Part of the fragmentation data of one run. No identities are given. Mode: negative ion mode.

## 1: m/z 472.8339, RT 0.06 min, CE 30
102.949  156 / 146.939  999 /
190.929  558

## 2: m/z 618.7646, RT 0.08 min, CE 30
102.948  230 / 105.005  68 /
118.962  75 / 128.837  74 /
137.897  74 / 146.939  982 /
190.929  999 / 264.208  88 /
327.704  69 / 372.770  68 /
498.850  73 / 548.292  74 /
549.754  76 / 551.899  73

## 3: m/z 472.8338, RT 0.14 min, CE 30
102.949  151 / 146.939  999 /
190.929  593

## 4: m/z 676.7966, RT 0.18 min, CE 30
112.985  133 / 143.983  92 /
146.938  310 / 148.818  134 /
148.823  170 / 148.829  247 /
148.835  419 / 148.845  179 /
148.851  160 / 190.928  999 /
258.916  209 / 270.187  86 /
455.488  101 / 622.181  101

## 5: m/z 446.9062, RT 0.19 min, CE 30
93.034  43 / 136.910  56 /
146.961  48 / 174.956  999 /
180.900  47 / 227.878  43 /
242.944  73 / 254.868  55 /
366.082  42

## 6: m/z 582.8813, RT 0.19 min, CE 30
148.805  111 / 148.811  215 /
148.818  209 / 148.825  258 /
148.833  636 / 148.840  266 /
148.847  227 / 148.854  165 /
173.487  351 / 174.956  401 /
242.944  999 / 310.856  219 /
310.931  303 / 516.871  109

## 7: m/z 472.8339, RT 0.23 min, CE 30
102.949  141 / 146.939  999 /
174.956  83 / 190.929  566 /
267.807  68 / 277.253  58 /
411.755  76

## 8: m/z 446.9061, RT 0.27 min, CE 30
174.956  999 / 242.944  103

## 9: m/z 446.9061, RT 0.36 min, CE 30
146.961  56 / 174.956  999 /
242.944  79

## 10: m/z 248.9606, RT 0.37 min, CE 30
92.920  93 / 112.986  999 /
136.910  97 / 239.275  47 /
245.107  52

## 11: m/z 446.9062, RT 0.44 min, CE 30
174.956  999 / 242.944  85

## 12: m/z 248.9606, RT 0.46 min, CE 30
112.986  999 / 136.909  47 /
165.843  44 / 180.912  56

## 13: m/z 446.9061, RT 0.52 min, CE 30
146.961  52 / 174.956  999 /
225.825  41 / 242.945  52

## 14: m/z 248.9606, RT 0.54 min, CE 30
112.986  362 / 113.036  364 /
114.949  382 / 130.122  438 /
151.040  999

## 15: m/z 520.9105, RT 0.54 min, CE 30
75.092  85 / 87.958  91 /
98.082  77 / 151.040  999 /
282.963  88 / 323.098  114 /
375.180  93

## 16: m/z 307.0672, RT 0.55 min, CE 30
126.905  999 / 144.006  218 /
307.068  153

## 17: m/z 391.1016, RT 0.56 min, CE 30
78.959  103 / 112.985  120 /
126.905  999 / 129.019  89 /
167.021  70 / 179.056  89 /
205.873  73 / 277.056  159 /
355.125  119 / 367.233  86 /
391.101  82

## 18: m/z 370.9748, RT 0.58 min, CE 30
126.905  999

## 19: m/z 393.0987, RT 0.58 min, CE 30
78.919  366 / 78.959  767 /
96.969  133 / 112.985  69 /
126.905  999 / 128.959  44 /
168.171  48 / 175.866  43 /
241.012  205 / 303.323  41 /
393.097  51

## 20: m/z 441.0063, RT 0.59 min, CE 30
126.905  999

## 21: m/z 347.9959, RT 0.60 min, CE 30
126.905  999 / 180.067  45

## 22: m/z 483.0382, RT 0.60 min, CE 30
126.905  999

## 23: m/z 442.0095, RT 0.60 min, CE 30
126.905  999 / 128.035  249

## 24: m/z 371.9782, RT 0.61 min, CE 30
126.905  999 / 128.035  211

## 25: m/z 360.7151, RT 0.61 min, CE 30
112.985  70 / 117.019  170 /
126.905  924 / 137.020  40 /
151.040  948 / 152.043  999 /
180.067  46 / 360.715  815

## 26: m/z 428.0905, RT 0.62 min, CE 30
112.985  999 / 113.989  135

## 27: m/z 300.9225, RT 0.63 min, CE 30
117.019  158 / 126.905  999

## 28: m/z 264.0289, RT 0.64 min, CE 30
93.035  58 / 119.050  90 /
163.040  342 / 180.067  999 /
218.023  151

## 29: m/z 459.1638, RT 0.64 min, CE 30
127.051  186 / 128.035  43 /
145.062  999

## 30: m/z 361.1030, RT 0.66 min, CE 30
112.985  48 / 117.019  82 /
126.905  423 / 145.062  47 /
151.040  999 / 152.043  435 /
153.044  351 / 203.083  101 /
277.057  57 / 277.120  58

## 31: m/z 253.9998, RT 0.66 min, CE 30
93.034  57 / 104.035  135 /
119.050  93 / 126.002  49 /
163.040  301 / 180.067  999

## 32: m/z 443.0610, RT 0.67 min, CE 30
112.986  218 / 126.905  186 /
128.035  225 / 128.960  999 /
129.038  58 / 129.056  90 /
132.041  59 / 145.061  44 /
148.823  56 / 148.834  65

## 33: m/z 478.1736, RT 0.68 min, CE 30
147.045  161 / 164.039  61 /
164.072  999

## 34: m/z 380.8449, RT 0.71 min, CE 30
126.905  118 / 128.960  999 /
145.062  337 / 147.066  74 /
148.814  47 / 148.824  72 /
148.835  100 / 148.844  61 /
148.854  42

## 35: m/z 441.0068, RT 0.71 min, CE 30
126.905  999 / 145.062  44

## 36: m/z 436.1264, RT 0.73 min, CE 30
122.025  999 / 145.061  58

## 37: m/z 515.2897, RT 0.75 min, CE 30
112.985  7 / 154.062  8 /
164.072  6 / 167.035  9 /
515.288  999

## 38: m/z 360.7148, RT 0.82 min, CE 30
126.905  459 / 151.040  648 /
152.044  860 / 152.150  127 /
154.062  352 / 219.114  127 /
360.715  999

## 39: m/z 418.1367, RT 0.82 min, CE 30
78.959  114 / 104.035  999 /
154.062  51 / 166.062  64 /
194.086  45 / 198.106  45 /
216.890  45 / 223.252  45 /
237.221  45 / 266.776  47 /
272.187  62 / 283.256  48 /
306.024  48 / 388.268  56

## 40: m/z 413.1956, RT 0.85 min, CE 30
171.103  90 / 211.134  83 /
229.144  107 / 329.234  999

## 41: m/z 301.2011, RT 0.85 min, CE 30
211.040  407 / 224.048  170 /
225.056  47 / 241.051  329 /
242.059  424 / 255.067  95 /
269.046  999 / 281.046  49 /
283.062  237 / 301.202  49

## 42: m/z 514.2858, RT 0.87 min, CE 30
100.933  7 / 146.046  6 /
146.151  5 / 154.062  7 /
200.129  6 / 217.151  5 /
293.049  5 / 330.238  6 /
331.251  30 / 386.390  5 /
496.331  7 / 514.285  999

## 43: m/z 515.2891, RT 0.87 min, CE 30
76.990  24 / 100.933  49 /
112.985  26 / 126.905  38 /
145.062  54 / 154.062  70 /
161.081  25 / 218.014  23 /
367.952  24 / 427.142  28 /
447.136  37 / 515.288  999

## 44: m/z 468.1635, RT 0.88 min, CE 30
112.986  57 / 154.062  999

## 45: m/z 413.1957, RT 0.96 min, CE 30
171.103  61 / 229.144  46 /
329.234  999 / 395.235  42

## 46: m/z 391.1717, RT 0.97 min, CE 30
78.959  999 / 96.969  157 /
154.063  225 / 222.983  147 /
263.830  132 / 266.317  122 /
269.037  122 / 284.878  125 /
285.193  137 / 355.174  158

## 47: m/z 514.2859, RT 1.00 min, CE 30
100.934  269 / 101.934  56 /
154.062  45 / 158.975  73 /
159.102  34 / 218.116  31 /
250.069  38 / 291.939  32 /
296.016  36 / 331.249  86 /
450.258  138 / 504.526  32 /
514.285  999

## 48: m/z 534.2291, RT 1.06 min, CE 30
100.934  999 / 158.976  528

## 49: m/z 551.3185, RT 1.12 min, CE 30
154.062  999 / 155.059  42 /
155.065  277

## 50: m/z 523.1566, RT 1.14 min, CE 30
126.905  999

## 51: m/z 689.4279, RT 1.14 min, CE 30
220.147  75 / 221.155  615 /
236.106  999 / 293.176  520

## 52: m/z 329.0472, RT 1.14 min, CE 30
127.113  167 / 129.092  167 /
139.113  221 / 155.014  125 /
157.123  133 / 171.103  999 /
199.134  518 / 201.113  766 /
211.006  129 / 211.134  561 /
229.145  810 / 231.012  156 /
293.213  316 / 311.223  504

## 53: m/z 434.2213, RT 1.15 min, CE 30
148.815  151 / 148.821  206 /
148.827  187 / 148.835  446 /
148.841  205 / 148.847  162 /
148.854  112 / 148.860  83 /
162.893  87 / 177.077  109 /
278.185  167 / 313.239  109 /
314.243  363 / 396.248  999

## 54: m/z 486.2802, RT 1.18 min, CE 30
89.024  999 / 90.028  70 /
139.155  59 / 177.076  106 /
189.236  64 / 278.184  64 /
395.244  108 / 396.247  850

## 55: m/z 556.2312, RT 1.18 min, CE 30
100.934  999 / 101.934  357 /
154.062  232 / 158.975  446 /
159.976  180 / 170.815  53 /
190.120  51 / 246.887  51 /
293.966  51 / 408.238  65 /
488.197  61

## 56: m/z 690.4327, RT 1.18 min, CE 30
142.990  84 / 221.155  637 /
222.159  387 / 236.106  999 /
237.109  615 / 293.176  556 /
294.179  440 / 480.067  83 /
497.264  90 / 502.360  90 /
648.833  79

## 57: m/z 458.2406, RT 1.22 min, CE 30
99.926  896 / 100.933  831 /
119.062  362 / 154.062  884 /
155.195  403 / 163.076  999 /
164.079  686 / 187.780  407 /
303.009  403 / 328.055  440 /
341.016  471 / 382.306  457 /
445.667  391

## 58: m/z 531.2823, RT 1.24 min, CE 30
112.985  99 / 135.030  999 /
145.061  42 / 151.040  81 /
163.076  52 / 288.952  44 /
311.223  180 / 327.229  44 /
379.210  68

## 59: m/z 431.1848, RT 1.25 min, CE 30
147.066  42 / 177.077  142 /
277.181  124 / 311.223  59 /
355.169  190 / 385.179  118 /
395.244  999

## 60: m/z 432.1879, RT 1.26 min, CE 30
90.002  103 / 133.995  102 /
141.181  99 / 240.122  100 /
316.217  112 / 325.215  117 /
356.171  145 / 358.359  107 /
396.248  999 / 402.176  108 /
411.069  111

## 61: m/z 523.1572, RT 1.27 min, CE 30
78.959  63 / 79.983  50 /
82.981  42 / 104.992  51 /
126.905  999 / 160.827  45 /
197.195  42 / 199.763  48 /
253.750  51 / 336.216  43 /
354.788  42 / 399.903  46

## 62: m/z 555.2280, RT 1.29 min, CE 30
100.934  999 / 101.917  46 /
110.026  44 / 158.976  685 /
171.120  50 / 219.018  50 /
232.762  44 / 314.998  53 /
338.077  43 / 346.868  46 /
410.030  43

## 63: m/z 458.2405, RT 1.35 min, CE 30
99.926  807 / 100.934  999 /
101.924  93 / 116.928  182 /
133.129  92 / 144.923  296 /
163.077  457 / 164.079  434 /
165.060  96 / 203.899  88 /
324.988  103 / 377.143  160 /
395.153  123 / 413.164  312

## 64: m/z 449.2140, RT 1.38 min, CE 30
112.986  506 / 129.092  64 /
184.803  41 / 223.095  363 /
223.131  57 / 297.153  163 /
313.239  999 / 317.211  70 /
335.221  428

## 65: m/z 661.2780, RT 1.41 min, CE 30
78.959  185 / 152.996  999 /
171.007  793 / 223.002  50 /
241.012  121 / 277.217  283 /
279.234  102 / 315.048  107 /
413.211  58 / 428.998  54 /
433.236  106 / 593.274  560 /
597.466  48 / 661.277  62

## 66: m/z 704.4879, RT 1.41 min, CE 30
313.239  114 / 390.240  999

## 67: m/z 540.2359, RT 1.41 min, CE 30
78.959  97 / 152.996  999 /
185.870  74 / 262.010  226 /
275.925  77 / 277.217  140 /
280.021  116 / 355.665  70 /
540.234  238

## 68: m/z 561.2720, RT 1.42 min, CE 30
78.959  130 / 97.989  141 /
148.808  132 / 148.818  260 /
148.827  473 / 148.838  529 /
148.846  215 / 148.847  289 /
148.857  229 / 163.076  999 /
179.071  250 / 276.205  172 /
422.480  151 / 515.265  203

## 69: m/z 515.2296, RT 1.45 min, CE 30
112.985  588 / 123.919  413 /
126.905  603 / 135.936  303 /
169.027  330 / 174.956  803 /
311.224  999 / 367.827  353 /
385.894  325 / 412.486  426 /
489.934  351 / 500.540  406

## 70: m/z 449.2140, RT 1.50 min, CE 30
112.152  42 / 112.986  446 /
223.095  420 / 251.202  62 /
252.205  211 / 297.154  80 /
313.239  999 / 317.211  147 /
318.893  45 / 335.221  296

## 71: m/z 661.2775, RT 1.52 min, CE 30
78.959  157 / 92.087  54 /
152.996  999 / 168.807  61 /
171.006  679 / 241.012  125 /
277.218  238 / 279.233  131 /
291.951  60 / 315.050  87 /
318.129  68 / 432.204  57 /
433.236  197 / 593.275  287

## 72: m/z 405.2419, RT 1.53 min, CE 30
78.959  250 / 87.545  130 /
103.188  199 / 127.659  138 /
131.425  142 / 154.190  171 /
164.265  144 / 173.487  999 /
217.545  150 / 222.343  179

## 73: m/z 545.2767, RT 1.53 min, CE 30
91.973  695 / 100.933  999 /
144.019  725 / 248.997  783 /
285.790  792 / 341.246  759 /
373.974  885 / 403.770  752 /
414.670  804 / 481.397  723

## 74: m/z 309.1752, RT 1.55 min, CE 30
83.050  45 / 96.960  204 /
125.097  50 / 137.097  87 /
139.113  47 / 155.108  67 /
163.113  32 / 165.128  68 /
171.103  77 / 209.119  111 /
247.206  61 / 263.202  31 /
291.197  200 / 309.174  999

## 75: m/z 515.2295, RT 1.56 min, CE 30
112.986  244 / 144.984  214 /
164.949  204 / 174.956  794 /
238.919  200 / 301.317  207 /
311.169  999 / 311.223  393 /
317.288  261 / 345.690  219 /
374.960  236 / 378.093  260

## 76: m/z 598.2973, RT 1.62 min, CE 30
152.996  999 / 153.999  186 /
155.000  467 / 241.012  168 /
243.017  149 / 279.234  274 /
280.236  648 / 281.239  300 /
282.243  194 / 315.049  138 /
316.052  134 / 317.055  287 /
318.056  108 / 598.298  918

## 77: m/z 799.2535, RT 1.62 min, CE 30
95.872  89 / 152.995  326 /
238.175  98 / 279.234  166 /
315.048  158 / 422.931  93 /
515.022  88 / 546.897  100 /
595.289  999 / 712.339  116 /
743.433  121

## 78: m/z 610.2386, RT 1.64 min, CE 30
152.996  285 / 262.010  95 /
277.217  999 / 280.021  90 /
455.218  119 / 474.263  271 /
542.251  491

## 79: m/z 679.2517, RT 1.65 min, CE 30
85.054  146 / 152.996  785 /
241.012  188 / 252.853  131 /
277.217  334 / 278.220  408 /
279.233  258 / 311.169  206 /
315.049  374 / 475.264  146 /
543.255  403 / 568.420  137 /
584.536  120 / 595.288  999

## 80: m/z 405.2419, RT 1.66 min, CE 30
75.890  203 / 77.965  206 /
97.918  207 / 148.817  459 /
148.828  938 / 148.839  999 /
148.849  481 / 148.858  300 /
148.868  200 / 184.189  237 /
221.155  305 / 241.253  227 /
305.140  209

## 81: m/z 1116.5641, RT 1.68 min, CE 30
152.996  563 / 223.001  68 /
235.950  70 / 241.012  99 /
279.233  284 / 315.049  189 /
389.478  63 / 433.234  65 /
453.953  65 / 595.289  999 /
624.620  58 / 957.701  69

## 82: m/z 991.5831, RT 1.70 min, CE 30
277.218  999 / 474.263  117

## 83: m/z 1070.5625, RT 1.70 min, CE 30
152.996  358 / 223.002  42 /
241.013  153 / 279.233  233 /
315.049  181 / 595.290  999

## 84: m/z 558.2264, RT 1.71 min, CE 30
152.996  273 / 277.218  999

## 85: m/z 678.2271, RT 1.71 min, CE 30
97.858  48 / 112.985  64 /
139.093  48 / 152.996  235 /
189.974  52 / 277.218  999 /
288.274  62 / 321.928  50 /
387.131  49 / 455.219  72 /
474.264  363 / 542.251  550 /
608.301  57 / 610.234  96

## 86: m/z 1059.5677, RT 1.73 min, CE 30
152.996  331 / 165.875  58 /
207.930  62 / 243.963  59 /
262.010  73 / 277.218  999 /
455.218  116 / 474.263  396 /
525.850  69 / 542.249  441 /
749.277  74 / 766.720  64 /
793.482  76 / 845.840  69

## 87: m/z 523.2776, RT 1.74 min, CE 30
78.959  73 / 152.996  999 /
153.999  323 / 155.000  693 /
156.004  98 / 405.259  41 /
436.244  237

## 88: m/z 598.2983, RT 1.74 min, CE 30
152.996  844 / 153.999  178 /
155.000  269 / 225.006  95 /
241.012  190 / 243.017  139 /
279.233  263 / 280.237  534 /
281.239  344 / 282.242  200 /
316.052  158 / 317.054  267 /
318.056  129 / 598.299  999

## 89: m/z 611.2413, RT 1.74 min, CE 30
95.055  60 / 118.860  58 /
126.117  59 / 141.840  59 /
152.996  285 / 277.217  468 /
278.221  999 / 315.254  214 /
361.106  58 / 422.386  72 /
475.265  332 / 543.254  411 /
603.621  69

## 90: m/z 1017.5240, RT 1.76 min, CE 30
78.959  73 / 152.996  999 /
171.006  65 / 208.972  81 /
262.010  97 / 329.805  68 /
406.880  71 / 431.860  71 /
433.235  500 / 478.540  69 /
520.270  137 / 542.251  478 /
550.040  65 / 651.882  80

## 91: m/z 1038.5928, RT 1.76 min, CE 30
152.996  999 / 261.827  67 /
405.276  59 / 405.661  61 /
433.237  415 / 434.240  347 /
521.271  84 / 941.041  65 /
952.391  81

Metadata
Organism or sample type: Helicoverpa armigera
Instrument: Thermo Fusion Tribrid Orbitrap
Sample: material: whole larvae; time: mid response (12-24 h); treatment: artificial diet with rCanPI-7 protease inhibitor; medium: artificial diet; method: negative mode; sample source: Mid
Study: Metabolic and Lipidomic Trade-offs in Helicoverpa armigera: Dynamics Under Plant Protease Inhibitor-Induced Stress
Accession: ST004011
